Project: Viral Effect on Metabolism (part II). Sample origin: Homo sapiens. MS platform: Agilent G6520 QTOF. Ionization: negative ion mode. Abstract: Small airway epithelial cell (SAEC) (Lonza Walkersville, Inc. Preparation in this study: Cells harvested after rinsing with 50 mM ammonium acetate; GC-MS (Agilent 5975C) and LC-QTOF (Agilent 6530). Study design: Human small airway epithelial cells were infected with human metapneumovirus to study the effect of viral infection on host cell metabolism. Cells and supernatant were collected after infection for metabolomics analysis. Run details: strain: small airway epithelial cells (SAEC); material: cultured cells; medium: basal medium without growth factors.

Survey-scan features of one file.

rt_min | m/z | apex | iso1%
26.31 | 552.816 | 9.9e2 | -
26.33 | 294.890 | 2.3e3 | -
26.33 | 306.077 | 1.1e3 | -
26.34 | 412.828 | 1.0e3 | -
26.36 | 288.910 | 2.3e3 | -
26.38 | 214.914 | 2.5e3 | -
26.38 | 255.025 | 1.3e3 | -
26.39 | 391.247 | 1.1e3 | -
26.39 | 475.305 | 1.1e3 | -
26.41 | 196.903 | 1.4e3 | -
26.41 | 255.021 | 1.1e3 | -
26.41 | 307.016 | 1.0e3 | -
26.44 | 325.023 | 1.5e3 | -
26.46 | 235.180 | 1.1e3 | -
26.46 | 366.887 | 1.0e3 | -
26.46 | 215.037 | 9.9e2 | -
26.48 | 286.048 | 1.3e3 | -
26.49 | 783.438 | 9.9e2 | 68
26.51 | 380.903 | 1.4e3 | -
26.51 | 263.040 | 1.2e3 | -
26.51 | 565.321 | 1.1e3 | -
26.53 | 345.013 | 1.7e3 | -
26.54 | 307.013 | 1.3e3 | -
26.58 | 249.029 | 2.4e3 | -
26.58 | 339.033 | 1.7e3 | -
26.58 | 781.469 | 1.2e3 | 63
26.59 | 253.069 | 2.4e3 | -
26.59 | 318.147 | 1.1e3 | -
26.61 | 186.975 | 3.3e3 | -
26.63 | 168.965 | 1.5e3 | -
26.63 | 315.246 | 1.1e3 | -
26.64 | 270.881 | 1.4e3 | -
26.64 | 931.506 | 1.0e3 | -
26.66 | 116.999 | 1.3e3 | -
26.66 | 415.281 | 1.2e3 | -
26.68 | 274.053 | 1.4e3 | -
26.68 | 254.909 | 1.2e3 | -
26.71 | 445.291 | 1.7e3 | -
26.71 | 196.904 | 1.4e3 | -
26.71 | 490.309 | 1.4e3 | -
26.71 | 773.468 | 1.2e3 | -
26.73 | 210.918 | 2.8e3 | -
26.73 | 259.923 | 1.4e3 | -
26.73 | 351.097 | 1.4e3 | -
26.73 | 297.207 | 1.3e3 | -
26.73 | 564.340 | 1.2e3 | -
26.73 | 593.344 | 1.1e3 | -
26.74 | 261.126 | 1.3e3 | -
26.76 | 365.227 | 2.7e3 | -
26.76 | 347.212 | 2.0e3 | -
26.76 | 445.284 | 1.6e3 | -
26.78 | 364.238 | 2.7e3 | -
26.78 | 511.285 | 1.5e3 | -
26.78 | 451.307 | 1.4e3 | -
26.78 | 337.234 | 1.3e3 | -
26.78 | 650.419 | 1.3e3 | -
26.78 | 361.188 | 1.2e3 | -
26.79 | 625.395 | 1.9e3 | -
26.79 | 417.270 | 1.8e3 | -
26.79 | 301.235 | 1.7e3 | -
26.79 | 584.334 | 1.6e3 | -
26.79 | 389.268 | 1.5e3 | -
26.79 | 617.364 | 1.2e3 | -
26.79 | 291.215 | 1.1e3 | -
26.79 | 217.102 | 1.1e3 | -
26.79 | 438.963 | 1.0e3 | -
26.81 | 318.262 | 3.5e3 | 25
26.81 | 365.231 | 3.0e3 | -
26.81 | 304.170 | 2.3e3 | -
26.81 | 755.457 | 2.2e3 | 50
26.81 | 192.070 | 2.2e3 | -
26.81 | 232.178 | 1.5e3 | -
26.81 | 495.283 | 1.4e3 | -
26.81 | 601.349 | 1.3e3 | -
26.81 | 571.242 | 1.3e3 | -
26.81 | 538.321 | 1.1e3 | -
26.81 | 627.361 | 1.0e3 | -
26.81 | 488.296 | 1.0e3 | -
26.81 | 425.285 | 9.9e2 | -
26.83 | 423.276 | 2.3e3 | -
26.83 | 477.329 | 2.1e3 | -
26.83 | 419.273 | 1.9e3 | -
26.83 | 120.035 | 1.8e3 | -
26.83 | 460.306 | 1.7e3 | -
26.83 | 566.314 | 1.5e3 | -
26.83 | 430.250 | 1.4e3 | -
26.83 | 603.350 | 1.3e3 | -
26.83 | 505.283 | 1.1e3 | -
26.84 | 291.102 | 2.0e3 | -
26.84 | 171.138 | 1.8e3 | -
26.84 | 415.277 | 1.7e3 | -
26.84 | 625.392 | 1.6e3 | -
26.84 | 757.426 | 1.4e3 | -
26.84 | 775.434 | 1.3e3 | -
26.84 | 514.293 | 1.1e3 | -
26.84 | 444.253 | 1.1e3 | -
26.84 | 537.329 | 1.0e3 | -
26.86 | 450.313 | 3.2e3 | -
26.86 | 583.342 | 2.8e3 | -
26.86 | 592.331 | 2.3e3 | -
26.86 | 499.281 | 2.0e3 | -
26.86 | 418.254 | 1.7e3 | -
26.86 | 261.128 | 1.6e3 | -
26.86 | 392.244 | 1.5e3 | -
26.86 | 485.260 | 1.4e3 | -
26.86 | 502.350 | 1.3e3 | -
26.86 | 457.292 | 1.2e3 | -
26.86 | 548.293 | 1.0e3 | -
26.86 | 649.352 | 9.9e2 | -
26.88 | 487.284 | 3.0e3 | 47
26.88 | 276.223 | 2.9e3 | -
26.88 | 391.250 | 2.8e3 | -
26.88 | 610.349 | 2.1e3 | -
26.88 | 278.154 | 1.7e3 | -
26.88 | 635.363 | 1.7e3 | -
26.88 | 420.266 | 1.4e3 | -
26.88 | 495.282 | 1.2e3 | -
26.88 | 492.324 | 1.2e3 | -
26.88 | 563.352 | 1.1e3 | -
26.88 | 637.353 | 1.1e3 | -
26.88 | 500.273 | 1.0e3 | -
26.89 | 463.295 | 3.3e3 | 38
26.89 | 599.378 | 3.3e3 | 45
26.89 | 196.995 | 3.1e3 | -
26.89 | 475.300 | 2.2e3 | -
26.89 | 497.283 | 1.7e3 | -
26.89 | 236.177 | 1.7e3 | -
26.89 | 404.233 | 1.6e3 | -
26.89 | 436.283 | 1.5e3 | -
26.89 | 471.269 | 1.2e3 | -
26.89 | 431.268 | 1.2e3 | -
26.89 | 375.185 | 1.1e3 | -
26.89 | 623.363 | 1.1e3 | -
26.89 | 1120.137 | 1.1e3 | -
26.89 | 567.307 | 9.9e2 | -
26.91 | 448.270 | 2.7e3 | -
26.91 | 565.323 | 2.2e3 | -
26.91 | 497.287 | 1.9e3 | 48
26.91 | 262.075 | 1.7e3 | -
26.91 | 462.293 | 1.7e3 | -
26.91 | 517.289 | 1.5e3 | -
26.91 | 663.346 | 1.5e3 | -
26.91 | 665.337 | 1.1e3 | -
26.93 | 494.969 | 2.8e3 | -
26.93 | 430.974 | 2.8e3 | -
26.93 | 432.264 | 2.5e3 | -
26.93 | 480.970 | 2.3e3 | 47
26.93 | 286.049 | 1.8e3 | -
26.93 | 621.354 | 1.4e3 | -
26.93 | 334.145 | 1.3e3 | -
26.93 | 623.349 | 1.1e3 | -
26.93 | 268.155 | 1.1e3 | -
26.93 | 611.342 | 1.0e3 | -
26.94 | 594.962 | 3.2e3 | -
26.94 | 544.964 | 2.7e3 | -
26.94 | 530.966 | 2.0e3 | -
26.94 | 624.405 | 1.9e3 | -
26.94 | 409.279 | 1.9e3 | -
26.94 | 474.279 | 1.6e3 | -
26.94 | 199.170 | 1.4e3 | -
26.94 | 513.284 | 1.3e3 | -
26.94 | 699.428 | 1.1e3 | -
26.96 | 644.958 | 3.0e3 | -
26.96 | 205.054 | 2.3e3 | -
26.96 | 419.278 | 2.0e3 | -
26.96 | 220.065 | 1.8e3 | -
26.96 | 490.302 | 1.6e3 | -
26.96 | 194.978 | 1.3e3 | -
26.96 | 134.974 | 1.3e3 | -
26.98 | 436.278 | 1.4e3 | -
26.98 | 514.299 | 1.3e3 | -
26.98 | 580.964 | 1.3e3 | -
26.98 | 235.114 | 1.0e3 | -
26.98 | 168.969 | 1.0e3 | -
26.99 | 414.253 | 2.5e3 | -
26.99 | 485.270 | 1.4e3 | -
26.99 | 538.329 | 1.3e3 | -
26.99 | 369.105 | 1.2e3 | -
26.99 | 350.110 | 1.1e3 | -
26.99 | 431.274 | 1.1e3 | -
26.99 | 286.103 | 1.1e3 | -
26.99 | 472.258 | 1.0e3 | -
26.99 | 279.233 | 1.0e3 | -
26.99 | 401.281 | 1.0e3 | -
27.01 | 293.178 | 3.4e3 | -
27.01 | 282.252 | 1.6e3 | -
27.01 | 437.269 | 1.6e3 | -
27.01 | 511.287 | 1.3e3 | -
27.01 | 465.287 | 1.2e3 | -
27.01 | 564.343 | 1.2e3 | -
27.01 | 515.282 | 1.2e3 | -
27.01 | 263.104 | 1.1e3 | -
27.01 | 501.276 | 9.9e2 | -
27.03 | 253.070 | 3.5e3 | -
27.04 | 297.153 | 2.4e3 | -
27.04 | 311.168 | 1.5e3 | -
27.04 | 321.202 | 1.4e3 | -
27.04 | 236.174 | 1.3e3 | -
27.04 | 195.038 | 1.2e3 | -
27.04 | 401.288 | 1.1e3 | -
